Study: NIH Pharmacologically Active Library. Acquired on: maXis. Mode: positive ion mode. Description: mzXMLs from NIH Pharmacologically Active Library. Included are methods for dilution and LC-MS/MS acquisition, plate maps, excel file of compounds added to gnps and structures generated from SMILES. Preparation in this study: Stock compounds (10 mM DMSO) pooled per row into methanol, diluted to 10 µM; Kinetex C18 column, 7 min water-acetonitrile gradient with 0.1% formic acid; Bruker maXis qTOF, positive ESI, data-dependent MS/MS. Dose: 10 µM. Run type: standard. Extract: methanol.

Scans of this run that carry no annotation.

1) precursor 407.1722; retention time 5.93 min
[98.9807;569, 105.0696;490, 119.0272;470, 125.0003;539, 133.0642;689, 147.0756;460, 197.1136;549, 212.9829;450, 222.9794;480, 260.1607;430, 270.0771;420, 293.1455;480, 363.2876;420, 405.2531;999]

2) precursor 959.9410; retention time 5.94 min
[80.8673;522, 158.9670;710, 203.0483;522, 217.1217;500, 270.9184;500, 371.1610;733, 377.1310;488, 389.1456;500, 472.0857;688, 487.1008;999, 538.3939;655, 653.7779;533, 760.3295;666, 794.7036;500]

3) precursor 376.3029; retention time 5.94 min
[102.0928;613, 103.0959;303, 128.1081;348, 145.0501;333, 146.0565;303, 162.0822;318, 202.1092;530, 228.9572;333, 265.1865;318, 271.1609;310, 311.2944;999, 312.2983;560, 368.3392;409, 369.3467;379]

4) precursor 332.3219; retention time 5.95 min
[124.8868;116, 160.0769;92, 229.1492;119, 230.1613;144, 240.2666;139, 244.1693;188, 258.1465;121, 258.1842;125, 270.1884;310, 271.1908;283, 286.2157;932, 287.2151;312, 314.2119;999, 315.2137;500]

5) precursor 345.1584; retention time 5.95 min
[123.1181;999, 125.0359;641, 128.9543;400, 171.1036;326, 197.0801;484, 204.1189;505, 204.8732;337, 212.1124;463, 217.1188;515, 218.1494;421, 218.9733;494, 251.8618;389, 275.1544;484, 311.3059;484]

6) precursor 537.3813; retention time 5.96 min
[133.0869;642, 179.1098;671, 192.9746;914, 285.1347;785, 307.9821;785, 316.7091;785, 338.3512;757, 369.2169;999, 376.2308;642, 395.4846;699, 397.9187;742, 433.9522;657, 444.9883;642, 529.6465;742]

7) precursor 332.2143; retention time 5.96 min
[174.0906;77, 216.1432;110, 229.1459;180, 230.1510;84, 244.1667;111, 245.1739;222, 258.1852;79, 270.1838;423, 271.1913;296, 272.1983;85, 286.2156;762, 287.2221;220, 314.2101;999, 315.2133;149]

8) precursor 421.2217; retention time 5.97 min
[60.9266;454, 87.0358;472, 101.1309;436, 146.9829;463, 147.0779;454, 203.0425;726, 221.0466;999, 270.3257;472, 273.1243;472, 282.0510;481, 302.0277;445, 306.9072;536, 321.1397;618, 421.2270;699]

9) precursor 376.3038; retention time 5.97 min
[102.0915;462, 111.1157;166, 123.1163;472, 163.1431;198, 168.0787;177, 202.1033;317, 213.8580;220, 288.1641;184, 302.2043;177, 311.2944;999, 315.1489;321, 332.1051;177, 368.3477;490, 369.3496;188]

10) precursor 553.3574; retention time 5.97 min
[119.9543;516, 175.9804;461, 207.8438;450, 223.0566;494, 234.9972;999, 248.9232;450, 277.1852;505, 343.2270;538, 345.0732;560, 398.7847;472, 496.8910;549, 511.9236;494, 545.9999;483, 551.3260;724]

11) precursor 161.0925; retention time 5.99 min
[103.0571;264, 105.0702;407, 115.0531;452, 116.0602;316, 117.0682;329, 121.0647;290, 128.0583;254, 131.0483;387, 131.0876;211, 132.0488;283, 133.0984;211, 145.0641;999, 146.0695;443, 155.0620;247]

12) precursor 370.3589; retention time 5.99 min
[84.9813;47, 100.1114;213, 101.1168;75, 105.0737;43, 109.0981;44, 114.0703;49, 140.1493;43, 142.1584;999, 143.1658;149, 162.9423;42, 171.0853;53, 202.1770;229, 203.1791;71, 226.1558;47]

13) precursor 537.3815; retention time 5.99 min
[134.9903;785, 137.0632;821, 189.0411;856, 219.0115;785, 221.1226;999, 244.9884;785, 250.9654;892, 255.1193;910, 267.2323;999, 346.1981;803, 369.2021;928, 397.8354;839, 425.2437;946, 513.2620;839]

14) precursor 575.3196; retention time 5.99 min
[196.9040;87, 235.1718;159, 240.9676;82, 255.1161;79, 277.1764;142, 278.1822;118, 288.9282;90, 299.1625;999, 300.1649;176, 301.1302;90, 317.1747;168, 321.1393;115, 333.1492;82, 374.7999;85]

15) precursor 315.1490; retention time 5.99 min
[137.9759;611, 160.0412;688, 163.1100;555, 167.0353;566, 172.0761;555, 203.0964;544, 217.9818;544, 232.0909;555, 237.0415;721, 245.1411;577, 275.0941;555, 277.0768;999, 295.0899;744, 315.1454;655]

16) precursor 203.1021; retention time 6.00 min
[103.0522;192, 105.0679;410, 106.0696;205, 115.0525;387, 116.0615;241, 117.0691;205, 121.0641;490, 128.0595;228, 131.0485;555, 133.1011;210, 141.0680;254, 145.0627;358, 146.0721;999, 161.0933;539]

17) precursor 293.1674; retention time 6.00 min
[111.0446;650, 135.0461;273, 146.0723;400, 153.0536;495, 161.0972;415, 167.1040;325, 181.0487;509, 181.1124;335, 187.1085;278, 191.1042;999, 195.1003;768, 203.0652;400, 209.1154;650, 237.1138;349]

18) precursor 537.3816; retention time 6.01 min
[162.1000;825, 199.9744;729, 200.0025;825, 217.0808;825, 221.0755;729, 223.9912;999, 270.9219;761, 275.0621;761, 294.9068;745, 333.1545;777, 351.1824;809, 385.1592;745, 390.4034;888, 498.2812;729]

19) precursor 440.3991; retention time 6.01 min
[96.0932;79, 102.0875;87, 121.0619;75, 123.1186;112, 246.2614;82, 283.2629;634, 283.3163;73, 284.2662;319, 300.2924;182, 301.2892;101, 340.3211;999, 341.3277;267, 341.3626;102, 342.3321;218]

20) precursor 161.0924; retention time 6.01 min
[89.0078;299, 91.0531;192, 102.0096;140, 105.0689;147, 106.0656;140, 115.0525;195, 121.0668;155, 127.0543;247, 131.0486;999, 144.0667;192, 145.9722;162, 146.0711;170, 155.0595;221, 159.0770;173]

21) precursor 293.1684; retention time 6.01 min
[61.8999;422, 111.0416;463, 133.1352;439, 135.0442;593, 153.0553;585, 163.0415;560, 175.0778;447, 182.0580;422, 191.1064;512, 195.0964;690, 196.1035;999, 209.1157;682, 232.0153;422, 253.0764;430]

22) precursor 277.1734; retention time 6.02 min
[91.0550;318, 116.0645;407, 118.0781;355, 121.0313;370, 131.0832;451, 147.0829;363, 159.0774;503, 159.1160;370, 168.9160;326, 217.1629;407, 219.0324;363, 235.1679;999, 236.1140;363, 236.1702;681]

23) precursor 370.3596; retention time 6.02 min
[96.0113;187, 100.1101;587, 117.1111;180, 119.0859;221, 122.0582;157, 142.1573;999, 145.0526;221, 162.8307;157, 167.9989;213, 179.1047;187, 202.1777;161, 213.0847;172, 240.9061;165, 285.0106;183]

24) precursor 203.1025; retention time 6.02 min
[101.9493;532, 103.0524;467, 105.0697;521, 107.0519;423, 117.0681;521, 122.0692;445, 128.0654;423, 132.0603;576, 134.9488;467, 139.0395;489, 142.0835;478, 145.0646;434, 146.0723;999, 187.1393;434]

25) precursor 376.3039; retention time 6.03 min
[89.9115;234, 102.0913;999, 123.1155;508, 126.0598;243, 128.1082;230, 244.1610;217, 269.0678;225, 286.1983;221, 297.8986;212, 303.1900;371, 311.2949;672, 333.1622;217, 368.3519;371, 369.3558;252]

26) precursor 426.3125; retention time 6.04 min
[105.0658;500, 123.1128;824, 145.0501;634, 162.0774;389, 184.1098;373, 184.1288;365, 202.1055;999, 209.9327;357, 216.9872;365, 312.3003;642, 368.3485;389, 383.1817;484, 403.1697;396, 407.7868;365]

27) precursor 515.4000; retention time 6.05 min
[89.0006;215, 107.0026;284, 115.0205;730, 143.0174;999, 172.1157;250, 207.0502;313, 213.8120;304, 243.1327;220, 294.8901;235, 356.8001;201, 393.0906;225, 427.2830;250, 429.1240;220, 435.4597;225]

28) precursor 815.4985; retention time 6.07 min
[155.0640;255, 173.0910;235, 252.8773;240, 260.9291;265, 288.1479;250, 305.1436;245, 353.1476;250, 354.3005;240, 537.3915;999, 538.4027;555, 539.3920;320, 729.3990;290, 730.4345;240, 813.5447;245]

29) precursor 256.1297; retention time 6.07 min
[47.9983;448, 95.0911;489, 122.1046;385, 133.0574;510, 135.1178;437, 141.0867;395, 155.8542;354, 156.0730;468, 156.8946;416, 167.1026;468, 169.9604;385, 171.1002;999, 211.0879;572, 230.9406;395]

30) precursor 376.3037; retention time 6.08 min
[102.0907;999, 103.0938;353, 123.0917;338, 123.1167;676, 129.9644;470, 202.1112;455, 212.9843;338, 260.0485;426, 284.2248;419, 310.9374;463, 311.2893;970, 312.3007;419, 359.9428;345, 368.3468;955]

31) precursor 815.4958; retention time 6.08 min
[115.9637;312, 197.9893;281, 258.8590;281, 343.1243;362, 385.9525;337, 463.0417;300, 489.2719;331, 537.3923;999, 538.3828;875, 548.5474;294, 596.3146;294, 728.3481;368, 729.3915;344, 813.5834;456]

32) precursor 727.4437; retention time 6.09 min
[155.0747;681, 156.0810;999, 232.9317;666, 274.8607;711, 278.1339;757, 287.1618;711, 294.0631;651, 340.3351;696, 373.1490;757, 423.3254;636, 435.2347;923, 451.9603;696, 655.3976;666, 706.7235;757]

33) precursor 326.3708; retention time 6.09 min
[109.1003;999, 139.0747;524, 153.0735;599, 170.9814;649, 183.0552;749, 184.1204;587, 184.2014;500, 186.2276;562, 193.0080;549, 208.9559;612, 212.1414;624, 222.8606;512, 236.8791;574, 306.1269;599]

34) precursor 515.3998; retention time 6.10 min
[63.9492;204, 87.8753;219, 104.9942;204, 115.0282;459, 143.0174;999, 144.0154;408, 186.1243;219, 234.1483;260, 255.0590;270, 288.1372;209, 301.2465;204, 330.0807;214, 351.0180;250, 457.1242;229]

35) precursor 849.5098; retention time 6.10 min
[209.0997;37, 335.1250;154, 335.2683;36, 336.1197;42, 395.2671;34, 453.0269;35, 508.6506;34, 537.2850;43, 537.3937;999, 538.3958;408, 538.5499;35, 539.3961;101, 540.3834;53, 807.9980;32]

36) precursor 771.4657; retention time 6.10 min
[142.0621;457, 215.0940;436, 226.9648;521, 247.0865;478, 301.1394;542, 391.1723;468, 435.2269;478, 447.0733;595, 493.2287;500, 507.2623;903, 537.3965;999, 668.2698;489, 685.3860;606, 752.2449;531]

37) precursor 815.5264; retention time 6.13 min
[301.1412;33, 537.3922;999, 538.3973;318, 539.3908;115, 540.3899;30]

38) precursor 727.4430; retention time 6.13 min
[111.0434;592, 164.1310;592, 171.0639;569, 199.0943;639, 289.1517;650, 300.6872;616, 301.1525;952, 304.1276;616, 331.1971;639, 463.2299;697, 507.2888;685, 551.3524;616, 601.3261;767, 641.3525;999]

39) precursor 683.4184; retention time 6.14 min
[127.0342;503, 155.0672;582, 170.0898;362, 171.0334;374, 171.0552;484, 171.1062;349, 243.1167;392, 287.1485;392, 331.1690;999, 426.3816;386, 435.2242;417, 597.3186;919, 598.3149;368, 680.4532;423]

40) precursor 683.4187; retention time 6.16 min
[88.9871;348, 111.0423;274, 183.1008;314, 200.1037;348, 283.2558;314, 287.1473;400, 297.0707;291, 340.3180;480, 341.3158;999, 405.1511;508, 428.0106;291, 435.2206;354, 533.3680;280, 599.4290;360]

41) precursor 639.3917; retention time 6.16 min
[111.8765;492, 155.0690;441, 171.0618;588, 186.0834;668, 199.0904;734, 243.1199;514, 287.1486;521, 301.1383;999, 303.1407;514, 361.1971;610, 381.1227;492, 382.1298;433, 462.0355;463, 553.3008;786]

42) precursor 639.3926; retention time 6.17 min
[127.0332;599, 160.9943;374, 199.0892;458, 200.0979;361, 215.0851;999, 226.9076;438, 243.1151;567, 253.0760;374, 301.1415;586, 355.3793;367, 375.1931;425, 391.1908;380, 392.7265;380, 553.3002;374]

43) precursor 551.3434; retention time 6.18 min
[111.0446;464, 155.0709;535, 169.0840;543, 186.0845;464, 199.0919;561, 227.9192;464, 246.9424;569, 265.0663;464, 287.1400;569, 301.1380;526, 303.1388;675, 331.1635;710, 353.7977;666, 466.2531;999]

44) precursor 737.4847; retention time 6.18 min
[159.1133;962, 220.0141;703, 235.2000;962, 240.1803;832, 280.2554;722, 282.9675;925, 283.2589;685, 405.1694;851, 451.6847;851, 473.5114;888, 483.3109;759, 537.3973;888, 579.1460;870, 648.1152;999]

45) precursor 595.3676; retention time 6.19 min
[111.0407;455, 127.0336;440, 155.0667;869, 171.0647;481, 199.0881;983, 227.1249;455, 243.1187;388, 259.1203;476, 331.1623;466, 347.1733;564, 375.1971;404, 469.2357;694, 509.2744;999, 510.2721;445]

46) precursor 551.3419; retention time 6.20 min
[112.0478;430, 127.0299;541, 156.0724;485, 183.0765;379, 186.0835;435, 199.0934;430, 215.0907;463, 277.7952;335, 284.1641;324, 287.1435;496, 301.1475;312, 425.1985;413, 465.2427;999, 466.2538;608]

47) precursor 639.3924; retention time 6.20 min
[184.1040;477, 185.0802;999, 237.1761;477, 247.0050;500, 247.0770;566, 283.2690;477, 300.9390;510, 301.1336;666, 375.1976;544, 391.1740;488, 406.8539;477, 550.2356;699, 620.4171;477, 636.3929;555]

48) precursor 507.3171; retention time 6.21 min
[147.0658;440, 155.0674;703, 171.0644;644, 186.0807;398, 229.1016;432, 259.0926;474, 305.8445;457, 311.2987;542, 343.2085;500, 358.0936;474, 418.7508;389, 421.2109;999, 421.2405;559, 505.3489;694]

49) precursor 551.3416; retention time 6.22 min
[111.0428;532, 127.0371;481, 156.0778;403, 171.0606;665, 186.0876;371, 188.0630;302, 199.0957;325, 243.1216;408, 287.1480;367, 303.1395;518, 331.1907;422, 425.2135;481, 465.2486;999, 466.2379;458]

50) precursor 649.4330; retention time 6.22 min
[189.0521;923, 197.1081;999, 251.9850;829, 265.8546;848, 278.7151;885, 316.2065;943, 377.4326;867, 426.4720;867, 444.3380;829, 537.7440;961, 538.4166;792, 541.9106;848, 546.8750;923, 576.6776;792]

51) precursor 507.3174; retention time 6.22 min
[111.0440;305, 142.0583;425, 155.0750;317, 171.0638;479, 194.0546;317, 213.1108;293, 243.1154;598, 259.1184;311, 283.0716;323, 287.1516;539, 326.2948;311, 409.7741;299, 421.2200;999, 422.2234;413]

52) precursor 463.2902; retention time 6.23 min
[127.0366;432, 130.0256;471, 145.0981;778, 152.0214;634, 172.0788;557, 188.0682;471, 215.0882;721, 225.0200;538, 284.8560;596, 337.1617;653, 357.9432;451, 377.1890;999, 379.2096;471, 461.3063;471]

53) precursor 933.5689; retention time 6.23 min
[132.9882;211, 288.9284;215, 321.0882;155, 369.2031;234, 389.8803;162, 408.1842;196, 417.2902;181, 419.1824;385, 420.1766;298, 421.1862;204, 441.9414;192, 485.7999;200, 537.3902;999, 538.3990;324]

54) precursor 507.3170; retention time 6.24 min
[111.0129;643, 124.0430;608, 141.0523;677, 172.0709;700, 215.8215;631, 270.1917;620, 309.0537;643, 323.2388;620, 381.1714;815, 419.0403;643, 420.0416;735, 421.2217;999, 435.2333;735, 499.0809;620]

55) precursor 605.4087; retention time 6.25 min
[232.9529;205, 296.1384;138, 312.1819;233, 315.1526;197, 315.1922;999, 316.1985;152, 356.2695;135, 367.1861;140, 372.3457;138, 438.2169;146, 459.8007;135, 480.2357;163, 537.3920;166, 575.4212;140]

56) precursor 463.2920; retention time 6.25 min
[127.0380;807, 133.0640;817, 168.9987;452, 171.0646;452, 186.0863;999, 215.0925;548, 223.0597;461, 232.0031;452, 312.3674;615, 337.1593;701, 377.1895;605, 419.1544;481, 459.2589;461, 461.0991;471]

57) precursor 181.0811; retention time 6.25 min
[48.9753;130, 57.0142;166, 83.1129;148, 91.0511;109, 97.9754;106, 101.9492;88, 107.0209;136, 107.0480;999, 107.0868;118, 133.0984;82, 134.0441;164]

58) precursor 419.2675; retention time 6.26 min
[104.0906;852, 111.0821;753, 185.0804;835, 199.0957;753, 240.8809;786, 241.2552;901, 250.1023;983, 287.1313;770, 289.1551;802, 294.0255;917, 321.2076;753, 341.2572;999, 350.1833;770, 397.1610;770]

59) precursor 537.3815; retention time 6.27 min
[102.0960;736, 128.9521;841, 179.1073;823, 216.9957;999, 225.9076;806, 277.1423;736, 294.9135;806, 298.3071;876, 376.1153;736, 397.0857;893, 408.8802;736, 457.5288;823, 458.5256;753, 484.3928;771]

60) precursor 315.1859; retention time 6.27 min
[45.0404;604, 116.9259;450, 119.0881;626, 121.1013;527, 126.0015;472, 156.8794;472, 158.0658;450, 170.0535;582, 184.1150;615, 185.1147;999, 215.1875;527, 234.9982;494, 260.0613;494, 269.1654;505]

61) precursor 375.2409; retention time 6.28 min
[108.0819;234, 111.1157;229, 123.1160;244, 156.1025;273, 189.1616;219, 197.1696;189, 202.1078;273, 203.1419;249, 218.9586;244, 241.1594;209, 262.1421;199, 263.2454;214, 290.1477;224, 375.2455;999]

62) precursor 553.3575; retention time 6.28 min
[141.0509;220, 218.9696;197, 230.0458;235, 236.9986;197, 259.1135;251, 275.1248;212, 297.2830;266, 319.9016;181, 354.3389;270, 372.2306;189, 407.2799;255, 519.8760;181, 551.3490;999, 553.3657;220]

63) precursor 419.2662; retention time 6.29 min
[126.0551;183, 149.1345;257, 155.0647;188, 190.1483;183, 199.0999;257, 202.1049;183, 244.8328;183, 286.2079;202, 293.1317;238, 303.8951;234, 375.2279;234, 392.3522;243, 403.2209;192, 419.2684;999]

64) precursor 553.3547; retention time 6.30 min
[61.0649;251, 123.1159;201, 199.0886;217, 221.2293;251, 225.1633;188, 279.1771;209, 297.2764;217, 311.0005;209, 354.3429;999, 381.0295;205, 429.7707;209, 453.1753;234, 465.2669;226, 551.3489;698]

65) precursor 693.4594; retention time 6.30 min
[165.1372;979, 193.1600;884, 226.9528;903, 276.8871;999, 280.2490;999, 333.0926;979, 356.3182;807, 380.8547;999, 448.8385;826, 537.3672;941, 549.9278;807, 596.1393;884, 606.4520;884, 690.4992;884]

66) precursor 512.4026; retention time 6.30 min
[89.0584;140, 112.0703;157, 115.0201;453, 115.0481;147, 116.1095;167, 133.0295;211, 143.0154;999, 144.0133;160, 158.9980;167, 161.0261;167, 202.0976;164, 216.9839;147, 236.1841;167, 303.1911;150]

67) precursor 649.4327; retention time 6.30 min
[176.1469;591, 321.1416;512, 325.2027;591, 350.1088;591, 371.1507;500, 455.3005;539, 457.7671;539, 506.3236;500, 514.5075;552, 517.3784;512, 532.2516;552, 537.3954;999, 538.3913;947, 551.7637;591]

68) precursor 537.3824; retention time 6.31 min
[98.9787;568, 115.0545;556, 204.9358;500, 218.0024;613, 218.8613;522, 224.1551;693, 235.1452;590, 261.9293;568, 263.1774;522, 301.1290;522, 353.9626;590, 370.2056;999, 468.2468;522, 484.1910;568]

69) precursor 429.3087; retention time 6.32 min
[121.1034;439, 135.1198;460, 145.0549;539, 161.1257;479, 172.1126;549, 225.1602;489, 226.1199;450, 261.1265;749, 278.0674;529, 292.9206;479, 293.0500;460, 309.9553;500, 311.2799;520, 404.0750;999]

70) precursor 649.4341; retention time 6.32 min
[133.0823;283, 135.1129;384, 174.1029;277, 239.0097;321, 264.8429;283, 323.2350;289, 349.2750;327, 366.6907;314, 366.9271;277, 371.0255;421, 382.9043;295, 430.1916;277, 537.3947;999, 585.3321;258]

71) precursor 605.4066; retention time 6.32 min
[101.0608;561, 160.0512;616, 173.0723;534, 187.1276;506, 244.8576;548, 295.1869;630, 339.2231;589, 368.8893;589, 385.1549;685, 479.7864;575, 517.3782;561, 524.8843;493, 537.3896;999, 597.2574;616]

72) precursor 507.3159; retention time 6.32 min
[92.9756;405, 116.9840;294, 150.1326;248, 162.9779;248, 170.9266;287, 178.0087;353, 192.0550;248, 204.1103;274, 284.8793;320, 332.8673;287, 355.1956;255, 371.1751;255, 505.3317;999, 507.3222;646]

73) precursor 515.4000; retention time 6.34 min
[105.0010;202, 115.0192;327, 133.0326;273, 135.0250;128, 143.0153;999, 144.0163;125, 160.9869;123, 162.0265;150, 173.0854;125, 174.0924;123, 200.9973;135, 301.1292;155, 360.2590;130, 371.2788;150]

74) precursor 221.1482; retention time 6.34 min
[103.0555;604, 107.0839;790, 109.1026;942, 111.0823;612, 117.0680;644, 119.0862;983, 121.0662;467, 121.1079;524, 131.0876;685, 135.0761;999, 137.0966;467, 163.0745;475, 164.1157;709, 180.9366;443]

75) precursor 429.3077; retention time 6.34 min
[148.0621;838, 176.8820;742, 189.1151;999, 204.1189;742, 205.2209;854, 211.7676;693, 212.1008;709, 233.1535;806, 276.0168;725, 287.2089;742, 329.9000;693, 385.1824;709, 398.0817;757, 426.0241;693]

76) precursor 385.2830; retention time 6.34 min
[59.0428;649, 106.0348;610, 123.1159;623, 173.0881;610, 179.1232;571, 203.0738;571, 205.0841;597, 217.0968;999, 228.8729;727, 233.0741;610, 285.1584;688, 297.0674;623, 299.1120;623, 316.0790;571]

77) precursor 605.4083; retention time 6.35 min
[161.1005;621, 186.9344;581, 202.1049;621, 226.9528;675, 263.0419;688, 329.3616;567, 403.1890;581, 430.0307;621, 447.0482;729, 491.4711;675, 524.0594;621, 537.4052;999, 538.3947;958, 566.4518;648]

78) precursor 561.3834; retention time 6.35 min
[148.9304;61, 165.1244;60, 220.9344;69, 232.0698;64, 235.1148;82, 309.2200;85, 389.0750;68, 415.6533;74, 422.1671;72, 427.4138;71, 456.2057;71, 515.7951;71, 529.9674;74, 561.3907;999]

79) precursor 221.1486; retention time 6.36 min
[58.9404;261, 91.0530;643, 103.0523;360, 105.0698;484, 107.0449;373, 107.0844;399, 108.0535;442, 109.0995;999, 115.0519;291, 117.0714;364, 119.0859;575, 121.0650;429, 122.9945;266, 164.1565;227]

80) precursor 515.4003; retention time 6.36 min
[55.0579;139, 106.9962;168, 115.0217;506, 133.0320;240, 143.0150;999, 243.1694;183, 259.1732;139, 276.9235;152, 280.9624;145, 317.0989;250, 357.8791;133, 367.2398;180, 383.0797;164, 512.4828;133]

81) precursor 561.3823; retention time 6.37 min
[210.9544;862, 220.9303;901, 255.8956;901, 278.9543;764, 283.2560;823, 324.8653;862, 340.6507;921, 350.2651;823, 362.0291;862, 380.7497;803, 391.0168;842, 424.1814;764, 501.6853;764, 559.3477;999]

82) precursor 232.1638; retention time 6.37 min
[44.9016;607, 53.9017;569, 132.0854;607, 136.9747;544, 147.1292;695, 164.1106;657, 173.1247;556, 183.0254;885, 190.1538;657, 194.1155;569, 201.1157;822, 202.1332;961, 216.1422;683, 217.1443;999]

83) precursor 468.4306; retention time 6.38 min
[102.0915;136, 123.1164;34, 311.2939;999, 312.2962;184, 328.3196;74, 368.3522;672, 369.3547;167]

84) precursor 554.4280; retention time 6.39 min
[88.1049;86, 101.0268;83, 102.0875;141, 123.1161;173, 138.8822;91, 184.1122;81, 283.2631;999, 284.2607;155, 301.1429;81, 326.8990;82, 340.3187;832, 341.3226;353, 342.3319;97, 554.4321;113]

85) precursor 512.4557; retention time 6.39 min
[102.0859;197, 102.1000;175, 115.0375;254, 116.0237;183, 116.9410;236, 133.0318;236, 143.0160;999, 228.1947;172, 248.8636;193, 311.2924;340, 328.3437;175, 368.3493;863, 369.3505;286, 512.4506;247]

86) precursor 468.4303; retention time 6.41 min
[102.0911;284, 123.1167;52, 128.1084;51, 311.2943;999, 312.2969;204, 313.2998;30, 328.3211;98, 368.3522;746, 369.3549;182, 370.3610;72, 412.3673;38]

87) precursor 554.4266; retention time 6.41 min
[83.8968;103, 102.0910;211, 123.1159;145, 282.0681;80, 283.2633;599, 284.2014;78, 284.2643;125, 284.2726;90, 313.1808;117, 340.3192;999, 341.3278;238, 366.3375;85, 367.3431;90, 552.8072;103]

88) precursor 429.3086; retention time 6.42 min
[123.1204;999, 133.0939;941, 157.0465;730, 172.1180;845, 214.8578;903, 245.2256;749, 252.1322;922, 253.0099;883, 293.1253;711, 313.1949;730, 351.1489;711, 381.1308;960, 403.1839;845, 425.3304;807]

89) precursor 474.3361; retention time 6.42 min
[121.0795;738, 134.1016;615, 151.1490;646, 186.0864;599, 201.0285;814, 217.1219;661, 245.1009;615, 275.0193;691, 294.0700;599, 295.1872;646, 423.0430;676, 430.7867;799, 431.0902;599, 461.0524;999]

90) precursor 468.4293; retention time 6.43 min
[102.0910;308, 103.0960;57, 123.1186;63, 128.1045;60, 160.0403;42, 278.0710;40, 311.2937;999, 311.7313;47, 312.2980;161, 313.3006;42, 328.3212;136, 368.3502;657, 369.3574;251, 370.3595;40]

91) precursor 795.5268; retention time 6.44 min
[133.0940;654, 253.0670;531, 344.1536;493, 428.9216;666, 450.7977;531, 504.3063;543, 537.3876;999, 539.3749;506, 553.7296;592, 573.2466;641, 598.7037;543, 695.5195;567, 760.5499;641, 775.0157;555]
